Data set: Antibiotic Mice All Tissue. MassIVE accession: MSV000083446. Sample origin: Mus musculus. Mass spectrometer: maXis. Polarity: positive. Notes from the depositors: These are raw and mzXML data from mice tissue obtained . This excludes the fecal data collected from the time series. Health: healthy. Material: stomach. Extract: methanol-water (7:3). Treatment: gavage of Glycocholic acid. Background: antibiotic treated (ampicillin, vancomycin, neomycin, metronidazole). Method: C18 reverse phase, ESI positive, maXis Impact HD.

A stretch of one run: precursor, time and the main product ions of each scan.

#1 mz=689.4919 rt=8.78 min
99.0764: 0.04; 166.0735: 0.04; 171.0947: 0.04; 174.9968: 0.03; 184.0755: 0.15; 304.2369: 0.03; 335.2219: 0.06; 337.2496: 0.05; 337.2731: 0.05; 338.2747: 0.03; 352.1256: 0.04; 353.1924: 0.03; 353.2345: 0.22; 354.2366: 0.06; 408.2284: 0.04; 409.2505: 0.10; 687.4835: 0.19; 689.4934: 1.00

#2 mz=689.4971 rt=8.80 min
184.0777: 0.14; 296.2868: 0.06; 321.2417: 0.06; 338.2706: 0.10; 353.2339: 0.24; 409.2567: 0.19; 410.2803: 0.07; 531.3715: 0.06; 686.4843: 0.06; 687.4756: 0.10; 689.4937: 1.00

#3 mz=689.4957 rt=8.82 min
95.0859: 0.02; 184.0703: 0.15; 228.8987: 0.03; 243.0356: 0.03; 250.1572: 0.03; 314.2324: 0.03; 337.2725: 0.06; 352.2321: 0.03; 353.2292: 0.25; 354.2288: 0.05; 366.1016: 0.02; 384.1862: 0.03; 391.2536: 0.03; 409.2553: 0.18; 410.2561: 0.03; 411.2419: 0.03; 687.4930: 0.06; 689.4958: 1.00

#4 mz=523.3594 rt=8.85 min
104.1083: 0.24; 125.0020: 0.05; 149.1376: 0.05; 163.0218: 0.05; 184.0724: 1.00; 185.0766: 0.12; 186.0756: 0.10; 211.0948: 0.22; 245.1320: 0.06; 257.2485: 0.06; 267.1073: 0.09; 294.9776: 0.05; 313.2746: 0.18; 341.3080: 0.06; 354.2768: 0.08; 407.3481: 0.05; 411.1928: 0.05; 523.3574: 0.45

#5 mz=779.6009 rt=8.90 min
184.0696: 0.07; 379.2852: 0.04; 381.2956: 0.11; 382.2999: 0.04; 421.2918: 1.00; 422.2959: 0.24; 423.2993: 0.06; 423.3494: 0.02; 424.2952: 0.02

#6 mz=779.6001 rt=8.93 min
145.0262: 0.04; 151.1493: 0.04; 184.0728: 0.41; 201.0517: 0.04; 338.2670: 0.04; 351.3205: 0.04; 379.2824: 0.04; 381.2558: 0.04; 381.3065: 0.18; 382.2987: 0.06; 419.2550: 0.04; 421.2920: 1.00; 422.3037: 0.27; 423.3034: 0.07; 447.3200: 0.04; 502.3135: 0.04; 636.3311: 0.05

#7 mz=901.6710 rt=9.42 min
184.8633: 0.04; 284.0022: 0.05; 378.0141: 0.04; 449.3236: 0.23; 450.3230: 0.08; 475.3391: 1.00; 476.3441: 0.15; 627.5515: 0.05

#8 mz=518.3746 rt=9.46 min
172.0936: 0.04; 180.8648: 0.04; 249.0642: 0.06; 305.1275: 0.35; 361.1941: 1.00; 362.1878: 0.16; 363.1978: 0.06; 417.2510: 0.46; 418.2544: 0.12; 473.3145: 0.09

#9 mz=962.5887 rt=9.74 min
123.0544: 0.08; 163.0620: 0.12; 181.0564: 0.08; 184.0790: 0.11; 261.2246: 0.13; 305.9811: 0.10; 335.2639: 0.22; 336.2547: 0.08; 337.2610: 0.11; 338.2596: 0.10; 506.6819: 0.08; 616.5067: 0.14; 617.4916: 0.11; 618.5242: 0.10; 683.3682: 0.13; 749.5340: 0.11; 891.6073: 0.09; 962.5887: 1.00

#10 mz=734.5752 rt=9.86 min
184.0717: 0.44; 264.2677: 0.27; 265.2491: 0.12; 265.2732: 0.09; 272.2529: 0.09; 273.2613: 0.10; 282.2789: 0.87; 283.2835: 0.20; 300.2860: 0.25; 318.2999: 0.11; 506.4946: 0.08; 536.5048: 0.28; 537.5143: 0.13; 554.5138: 1.00; 555.5121: 0.37; 556.5185: 0.11; 572.5275: 0.38; 574.5311: 0.08

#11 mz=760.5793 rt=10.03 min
99.0788: 0.06; 104.1064: 0.11; 177.0878: 0.05; 184.0314: 0.05; 184.0733: 1.00; 196.0981: 0.06; 201.0399: 0.06; 206.8769: 0.06; 257.1868: 0.06; 335.2212: 0.14; 336.2359: 0.09

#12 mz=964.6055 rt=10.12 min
163.0586: 0.05; 243.2098: 0.02; 264.2362: 0.02; 335.2442: 0.04; 337.2717: 0.20; 338.2747: 0.24; 339.2827: 0.10; 544.4685: 0.02; 599.4962: 0.03; 600.5051: 0.05; 601.4991: 0.05; 602.5038: 0.03; 617.4895: 0.02; 618.5168: 0.11; 619.5185: 0.10; 620.5195: 0.04; 683.3534: 0.05; 964.6058: 1.00

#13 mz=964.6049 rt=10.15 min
261.2236: 0.03; 263.2293: 0.02; 264.2382: 0.02; 337.2722: 0.22; 338.2736: 0.28; 339.2803: 0.15; 340.2872: 0.04; 382.2711: 0.02; 599.5074: 0.04; 600.4995: 0.07; 601.5133: 0.07; 602.5068: 0.02; 617.5109: 0.05; 618.5237: 0.04; 619.5167: 0.08; 620.5187: 0.03; 683.3659: 0.05; 964.6025: 1.00

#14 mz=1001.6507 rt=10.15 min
139.1189: 0.06; 163.0582: 0.09; 261.2234: 0.06; 263.2381: 0.05; 285.2622: 0.05; 335.2664: 0.05; 337.2716: 1.00; 338.2722: 0.22; 339.2840: 0.13; 340.3081: 0.05; 411.3640: 0.05; 526.4606: 0.06; 599.5056: 0.15; 600.4938: 0.05; 609.3671: 0.05; 617.5197: 0.43; 618.5106: 0.20

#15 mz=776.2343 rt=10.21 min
167.0524: 0.31; 184.0740: 0.11; 223.0635: 0.41; 225.0391: 0.18; 266.9911: 0.10; 281.0476: 0.17; 297.0831: 0.14; 299.0600: 0.57; 300.0583: 0.15; 337.2685: 0.24; 355.0693: 1.00; 356.0662: 0.37; 357.0655: 0.17; 359.0285: 0.41; 360.0248: 0.18; 371.0980: 0.54; 429.0823: 0.23; 430.0821: 0.14

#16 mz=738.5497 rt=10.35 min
97.0641: 0.03; 115.0591: 0.03; 134.1153: 0.04; 155.1027: 0.03; 157.1268: 0.03; 166.1367: 0.03; 184.0698: 0.04; 201.1280: 0.03; 206.0801: 0.04; 233.1702: 0.04; 241.1309: 0.04; 306.0674: 0.03; 337.2228: 0.03; 371.2358: 0.03; 480.3470: 0.03; 485.3268: 0.03; 738.5449: 1.00

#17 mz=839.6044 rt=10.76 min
98.0696: 0.05; 108.0902: 0.06; 161.1320: 0.07; 163.1423: 0.05; 175.1433: 0.06; 261.2219: 0.10; 263.2397: 0.11; 264.2452: 0.07; 313.0218: 0.06; 335.2608: 0.06; 337.2740: 1.00; 338.2773: 0.21; 339.2918: 0.08; 599.5078: 0.18; 600.4958: 0.22; 617.5020: 0.19; 619.4684: 0.06

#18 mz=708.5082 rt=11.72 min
439.1996: 0.11; 495.2640: 0.51; 496.2630: 0.17; 497.2730: 0.06; 498.2757: 0.04; 551.2584: 0.05; 551.3272: 1.00; 552.3327: 0.26; 553.3372: 0.07; 607.3884: 0.77; 608.3891: 0.32; 609.3882: 0.06; 639.4901: 0.06; 640.4910: 0.06; 663.4582: 0.39; 664.4579: 0.17; 665.4550: 0.10; 708.5133: 0.03

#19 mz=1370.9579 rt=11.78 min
607.3896: 0.03; 609.1507: 0.03; 663.3587: 0.03; 663.4579: 0.24; 664.4624: 0.11; 693.3836: 0.03; 708.5099: 1.00; 709.3857: 0.04; 709.5129: 0.48; 710.5093: 0.09

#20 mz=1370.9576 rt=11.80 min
663.4476: 0.13; 664.2894: 0.03; 664.4526: 0.10; 686.4468: 0.03; 708.3022: 0.03; 708.5099: 1.00; 709.5087: 0.43; 710.4207: 0.04; 710.5210: 0.08

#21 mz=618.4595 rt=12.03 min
181.9515: 0.05; 196.8706: 0.05; 302.7902: 0.04; 560.5022: 1.00; 561.4223: 0.05; 561.4979: 0.21; 562.5093: 0.05

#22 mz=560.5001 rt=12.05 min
198.8487: 0.03; 254.8090: 0.04; 323.1204: 0.03; 560.4977: 1.00
